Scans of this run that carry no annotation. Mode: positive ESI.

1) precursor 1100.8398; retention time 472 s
very strong	742.568
medium	743.566	744.564
weak	181.081	381.261	393.204	441.310	462.318	467.263	556.241	562.181	603.553	604.539	605.552	645.218	681.514	683.482	713.548	738.588	739.582	740.578	742.382	745.621	746.547	764.549	789.585	874.485	1054.535

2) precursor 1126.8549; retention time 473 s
very strong	768.588
strong	769.584
medium	764.564	765.562	770.589
weak	131.070	204.080	277.217	339.284	366.138	492.473	521.496	562.413	605.560	657.237	705.524	709.514	742.586	743.556	748.516	766.579	768.678	789.918	811.448	862.631	1038.499	1124.448

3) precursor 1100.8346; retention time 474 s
very strong	742.573
strong	743.569
medium	683.510	744.569	756.599
weak	136.074	274.087	339.200	339.293	347.131	404.234	433.129	603.527	605.549	652.408	703.567	725.602	739.587	740.553	741.568	743.648	745.568	765.553	770.616	795.620	810.598	811.594	832.568

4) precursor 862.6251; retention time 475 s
very strong	603.532
strong	184.072	264.267	601.516	604.539	605.545
medium	265.249	389.302	520.509	521.512	602.521	606.531
weak	83.082	144.061	146.979	155.003	185.076	252.266	262.252	265.006	267.262	298.131	341.299	381.146	390.301	406.245	475.237	676.608

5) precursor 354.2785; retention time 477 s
very strong	354.279
strong	159.066	172.074
medium	173.079	201.109	214.121	256.163
weak	112.082	133.111	148.088	172.135	177.040	186.089	191.176	200.105	228.137	233.085	242.150	246.229	337.266

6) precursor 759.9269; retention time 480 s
very strong	184.072
medium	204.085	274.093	366.140	520.508
weak	168.064	185.075	186.074	205.090	264.266	292.103	339.287	502.497	521.506	577.515	578.528	615.565	657.234	756.545	757.565

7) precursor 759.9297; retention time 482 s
very strong	184.072
medium	185.077	274.091	366.140
weak	138.056	167.032	168.064	186.075	204.087	264.266	275.099	292.106	365.301	520.509	521.507	577.518	615.564	657.244	682.557	756.571	757.554

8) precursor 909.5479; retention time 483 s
very strong	283.020
strong	184.072	909.559
medium	147.118	323.149	627.539	628.538	629.535	632.556	649.504	650.528	653.558
weak	168.069	186.074	205.106	235.107	264.261	267.263	341.301	366.146	399.207	630.566	631.572	635.738	697.866	747.520	906.862	907.564

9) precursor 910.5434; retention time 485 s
very strong	283.019
strong	184.070
medium	284.018	336.303	627.548	629.554	630.562	649.505	899.216	908.718	910.551
weak	133.103	155.066	274.095	287.994	315.194	366.154	403.285	515.217	556.815	585.353	632.584	651.539	654.548	654.604	742.561	787.874	907.767

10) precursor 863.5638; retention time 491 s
very strong	603.531
strong	184.074	601.524	605.543
medium	155.008	264.266	341.306	520.510	604.544	606.554
weak	247.245	265.255	266.257	268.269	363.292	389.374	398.170	406.261	465.276	495.176	522.509	585.294	588.373	602.520	742.566	762.012	803.716	861.450

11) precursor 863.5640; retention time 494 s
very strong	184.073	603.532
strong	604.537	605.546
medium	502.497	601.517	602.523	606.549
weak	83.048	95.114	137.129	179.149	186.077	212.132	215.106	283.014	337.263	390.320	489.399	503.493	526.301	601.593	605.199	746.614	747.592	768.579	859.502	860.733

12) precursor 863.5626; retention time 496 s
very strong	603.526
strong	184.073	601.518	604.539	605.546
medium	105.135	121.100	264.267	361.271	520.506	602.521	603.617	606.523	606.563
weak	120.082	141.064	185.076	220.209	262.047	270.098	317.062	325.161	340.302	367.136	368.149	744.307	775.528	860.604

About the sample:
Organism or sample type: Homo sapiens
Acquired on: maXis
Sample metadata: extract: ethyl acetate and methanol; clinical group: cystic fibrosis; material: sputum; method: Bruker maXis Impact II, C18 reversed-phase LC-MS/MS
Title: Longitudinal CF Sputum Samples
Tags: Cystic Fibrosis
